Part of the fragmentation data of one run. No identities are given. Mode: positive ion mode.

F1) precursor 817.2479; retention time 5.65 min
1) 59.063 100
2) 179.104 86
3) 184.074 180
4) 195.038 41
5) 219.174 162
6) 220.177 24
7) 371.059 23
8) 470.210 20
9) 564.332 51
10) 565.095 21
11) 582.366 45
12) 688.397 69
13) 698.461 40
14) 713.011 19
15) 730.531 766
16) 730.595 19
17) 744.444 20
18) 752.521 43
19) 754.550 61
20) 758.564 71
21) 759.538 25
22) 759.572 97
23) 759.598 50
24) 776.528 25
25) 782.498 45
26) 800.501 43
27) 800.532 77
28) 817.254 1000

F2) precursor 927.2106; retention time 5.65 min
1) 125.061 122
2) 139.076 52
3) 171.101 38
4) 183.104 393
5) 184.075 128
6) 201.111 112
7) 203.120 43
8) 229.148 214
9) 247.158 141
10) 373.185 39
11) 694.446 53
12) 730.553 55
13) 731.545 285
14) 731.572 79
15) 732.479 52
16) 732.542 1000
17) 733.539 911
18) 733.586 58
19) 737.045 73
20) 752.498 77
21) 752.524 56
22) 753.516 65
23) 753.555 56
24) 823.524 39
25) 830.045 39
26) 832.472 78
27) 853.318 39
28) 927.204 106

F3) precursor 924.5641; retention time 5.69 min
1) 184.073 111
2) 730.535 1000
3) 924.559 273

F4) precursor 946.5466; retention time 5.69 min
1) 569.450 57
2) 693.439 105
3) 752.514 1000
4) 946.542 159

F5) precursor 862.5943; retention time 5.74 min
1) 184.073 115
2) 804.548 1000
3) 862.596 308

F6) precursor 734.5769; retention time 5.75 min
1) 125.001 24
2) 184.073 403
3) 185.077 118
4) 186.079 107
5) 264.273 48
6) 282.280 117
7) 300.293 37
8) 518.484 51
9) 536.505 79
10) 536.539 21
11) 554.510 688
12) 571.515 58
13) 572.524 1000
14) 593.452 157
15) 593.498 37
16) 609.260 25
17) 616.166 199
18) 616.189 71
19) 674.194 24
20) 674.223 20
21) 674.256 28
22) 676.464 39
23) 676.534 33
24) 676.561 43
25) 716.601 39

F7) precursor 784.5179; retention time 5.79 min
1) 184.072 1000
2) 185.074 54
3) 186.075 68
4) 187.080 40
5) 219.175 817
6) 721.434 65
7) 767.495 37
8) 780.554 177
9) 780.627 60
10) 782.074 68

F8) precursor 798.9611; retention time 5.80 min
1) 184.074 850
2) 184.094 126
3) 217.019 556
4) 411.021 80
5) 411.045 1000
6) 478.341 69
7) 496.331 389
8) 605.051 39
9) 605.078 351
10) 740.535 86
11) 740.559 315

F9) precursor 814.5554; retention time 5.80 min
1) 184.074 150
2) 756.549 1000

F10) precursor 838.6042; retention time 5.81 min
1) 184.073 137
2) 780.551 1000
3) 838.597 186

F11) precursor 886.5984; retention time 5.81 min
1) 100.124 198
2) 101.114 74
3) 103.086 197
4) 184.077 268
5) 361.263 141
6) 459.248 714
7) 476.301 54
8) 518.315 225
9) 518.342 225
10) 692.577 779
11) 692.611 260
12) 718.535 66
13) 765.493 205
14) 784.518 276
15) 804.488 140
16) 804.518 140
17) 804.549 1000
18) 824.521 319
19) 824.562 142
20) 826.533 142
21) 828.537 213
22) 828.573 71
23) 828.607 640
24) 828.658 426
25) 842.513 573
26) 842.543 752

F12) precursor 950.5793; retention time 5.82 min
1) 184.073 104
2) 756.551 1000
3) 950.573 260

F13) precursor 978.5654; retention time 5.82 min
1) 116.971 128
2) 184.077 171
3) 185.079 121
4) 195.037 1000
5) 780.542 431
6) 780.569 455
7) 783.562 207
8) 783.586 41
9) 784.535 83
10) 784.563 939
11) 874.524 175

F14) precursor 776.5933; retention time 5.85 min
1) 184.074 431
2) 703.571 45
3) 704.583 23
4) 717.441 26
5) 718.535 1000
6) 754.518 21
7) 756.548 405

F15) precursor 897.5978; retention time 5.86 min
1) 184.073 196
2) 703.572 1000
3) 897.598 191

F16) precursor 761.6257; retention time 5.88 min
1) 184.074 302
2) 703.573 1000
3) 761.620 135

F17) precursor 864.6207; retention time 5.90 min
1) 184.074 115
2) 522.515 26
3) 806.566 1000
4) 846.617 58
5) 864.621 212

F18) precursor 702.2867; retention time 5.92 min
1) 184.073 1000
2) 185.079 123
3) 341.021 31
4) 355.070 107
5) 371.113 29
6) 445.095 45
7) 503.306 39
8) 519.139 28
9) 685.505 41
10) 685.554 26

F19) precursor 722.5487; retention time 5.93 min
1) 184.074 42
2) 185.076 13
3) 280.264 18
4) 308.295 6
5) 446.237 5
6) 462.801 21
7) 502.499 91
8) 503.490 10
9) 520.507 88
10) 521.506 10
11) 581.492 14
12) 607.569 8
13) 656.431 5
14) 682.442 30
15) 682.481 5
16) 693.011 69
17) 693.511 22
18) 720.240 10
19) 722.542 1000

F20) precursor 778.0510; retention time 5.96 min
1) 184.073 417
2) 185.078 33
3) 595.470 135
4) 719.463 138
5) 756.551 1000
6) 757.552 86
7) 757.587 20
8) 758.564 33
9) 776.063 34

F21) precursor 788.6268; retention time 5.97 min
1) 125.000 5
2) 184.074 229
3) 186.076 5
4) 337.280 6
5) 361.278 9
6) 603.531 173
7) 647.500 193
8) 728.516 35
9) 729.496 7
10) 730.534 72
11) 770.604 15
12) 776.583 10
13) 777.577 6
14) 780.552 7
15) 782.558 7
16) 783.581 6
17) 786.068 6
18) 786.101 7
19) 788.621 1000

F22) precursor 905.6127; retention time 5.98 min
1) 341.304 34
2) 342.308 26
3) 627.532 196
4) 628.537 1000
5) 806.569 33
6) 888.563 193

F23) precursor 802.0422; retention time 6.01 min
1) 184.074 163
2) 219.174 82
3) 619.469 42
4) 743.462 56
5) 744.551 1000
6) 780.547 38
7) 802.042 152

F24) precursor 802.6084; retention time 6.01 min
1) 184.073 169
2) 219.173 34
3) 619.475 41
4) 743.460 47
5) 744.553 1000
6) 782.568 25

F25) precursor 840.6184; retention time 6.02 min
1) 184.074 130
2) 782.566 1000
3) 840.618 151

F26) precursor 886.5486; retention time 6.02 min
1) 146.983 23
2) 184.070 28
3) 457.211 22
4) 603.500 13
5) 603.552 24
6) 621.481 98
7) 669.468 16
8) 728.524 26
9) 745.485 127
10) 782.560 17
11) 789.533 15
12) 804.551 645
13) 826.510 62
14) 828.549 20
15) 828.592 43
16) 828.639 18
17) 842.573 55
18) 886.548 1000

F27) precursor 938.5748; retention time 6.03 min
1) 184.073 104
2) 744.551 1000
3) 938.579 262

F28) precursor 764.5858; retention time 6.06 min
1) 184.074 240
2) 337.275 54
3) 623.502 597
4) 706.537 1000

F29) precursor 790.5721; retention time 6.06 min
1) 184.074 193
2) 369.353 159
3) 404.387 59
4) 732.553 1000

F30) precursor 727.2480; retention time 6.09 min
1) 146.982 28
2) 184.074 34
3) 522.518 32
4) 544.504 436
5) 586.486 96
6) 667.481 28
7) 668.494 1000
8) 669.486 20
9) 725.548 26

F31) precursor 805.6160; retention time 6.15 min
1) 146.981 6
2) 184.074 308
3) 600.509 11
4) 621.481 12
5) 622.490 69
6) 745.477 16
7) 746.481 92
8) 782.570 41
9) 787.600 10
10) 805.614 1000

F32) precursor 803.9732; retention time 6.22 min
1) 184.074 563
2) 185.077 59
3) 599.505 23
4) 621.485 274
5) 745.477 273
6) 758.565 50
7) 782.563 981
8) 783.568 1000
9) 784.573 283

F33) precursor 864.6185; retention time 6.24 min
1) 184.074 109
2) 806.565 1000
3) 864.609 190

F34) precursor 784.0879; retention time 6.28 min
1) 86.098 23
2) 125.000 50
3) 184.074 1000
4) 185.076 261
5) 186.077 51
6) 781.058 28
7) 782.055 26

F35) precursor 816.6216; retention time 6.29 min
1) 184.073 144
2) 758.564 1000
3) 816.612 165

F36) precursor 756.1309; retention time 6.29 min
1) 184.074 1000
2) 185.074 41
3) 186.083 43

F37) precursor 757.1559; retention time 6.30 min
1) 125.002 25
2) 184.073 1000
3) 185.077 84
4) 478.331 58
5) 502.328 29
6) 732.543 71

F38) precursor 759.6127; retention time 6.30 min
1) 86.098 45
2) 125.000 104
3) 166.064 23
4) 184.073 1000
5) 184.851 50
6) 184.865 30
7) 184.962 70
8) 185.075 351
9) 496.338 43
10) 497.342 56
11) 503.329 26
12) 576.504 36
13) 757.137 220

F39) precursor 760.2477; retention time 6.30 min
1) 86.098 33
2) 125.000 76
3) 184.074 1000
4) 185.076 422
5) 186.078 182
6) 758.135 79

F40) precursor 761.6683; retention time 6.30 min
1) 86.097 21
2) 125.000 38
3) 184.074 1000
4) 185.076 567
5) 186.078 437
6) 187.081 65
7) 759.134 99

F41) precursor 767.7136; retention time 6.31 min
1) 184.074 283
2) 185.076 34
3) 626.512 29
4) 758.565 1000
5) 759.569 994
6) 760.569 116

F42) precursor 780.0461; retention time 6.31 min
1) 146.980 20
2) 184.073 427
3) 185.075 41
4) 575.508 43
5) 597.490 134
6) 721.475 208
7) 758.566 754
8) 759.571 1000
9) 760.573 453

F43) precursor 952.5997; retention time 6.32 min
1) 184.073 109
2) 758.566 1000
3) 952.594 220

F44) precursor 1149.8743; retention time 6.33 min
1) 184.073 121
2) 758.563 1000
3) 759.568 625
4) 760.569 93
5) 780.552 120
6) 781.551 183
7) 782.566 538
8) 783.568 283

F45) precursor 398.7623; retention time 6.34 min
1) 125.001 37
2) 162.953 21
3) 163.014 59
4) 295.196 71
5) 318.200 33
6) 319.193 1000
7) 337.202 74
8) 398.759 179

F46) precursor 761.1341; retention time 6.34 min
1) 86.098 24
2) 125.000 47
3) 184.074 1000
4) 185.076 380
5) 186.078 211
6) 758.129 27
7) 759.135 24

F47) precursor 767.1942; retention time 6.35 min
1) 184.074 220
2) 758.564 1000
3) 759.570 287

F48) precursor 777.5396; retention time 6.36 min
1) 184.073 26
2) 443.253 10
3) 478.256 12
4) 478.328 120
5) 479.325 8
6) 490.292 9
7) 502.263 8
8) 502.326 140
9) 503.333 15
10) 509.304 8
11) 575.500 63
12) 576.505 9
13) 579.534 52
14) 605.195 8
15) 637.419 14
16) 649.420 49
17) 649.919 9
18) 664.269 8
19) 713.413 6
20) 737.437 29
21) 758.563 50
22) 758.599 6
23) 759.553 8
24) 761.466 5
25) 772.511 11
26) 775.044 9
27) 777.537 1000

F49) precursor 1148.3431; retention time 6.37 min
1) 184.072 74
2) 597.479 28
3) 721.479 81
4) 746.564 22
5) 758.564 708
6) 759.574 87
7) 780.544 1000
8) 781.543 90
9) 1148.330 191

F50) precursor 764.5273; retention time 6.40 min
1) 579.533 1000
2) 623.502 492
3) 764.533 683

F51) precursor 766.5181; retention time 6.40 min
1) 184.073 785
2) 579.533 126
3) 580.536 410
4) 581.538 593
5) 624.507 40
6) 625.510 736
7) 732.551 21
8) 749.550 44
9) 758.563 1000

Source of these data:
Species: Homo sapiens
Study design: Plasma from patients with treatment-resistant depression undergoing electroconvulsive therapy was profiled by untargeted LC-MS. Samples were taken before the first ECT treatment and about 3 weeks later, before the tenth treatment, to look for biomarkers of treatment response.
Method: QTOF positive mode
Material: blood plasma
Treatment: electroconvulsive therapy
Time: baseline before first ECT
Clinical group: treatment-resistant depression
Project: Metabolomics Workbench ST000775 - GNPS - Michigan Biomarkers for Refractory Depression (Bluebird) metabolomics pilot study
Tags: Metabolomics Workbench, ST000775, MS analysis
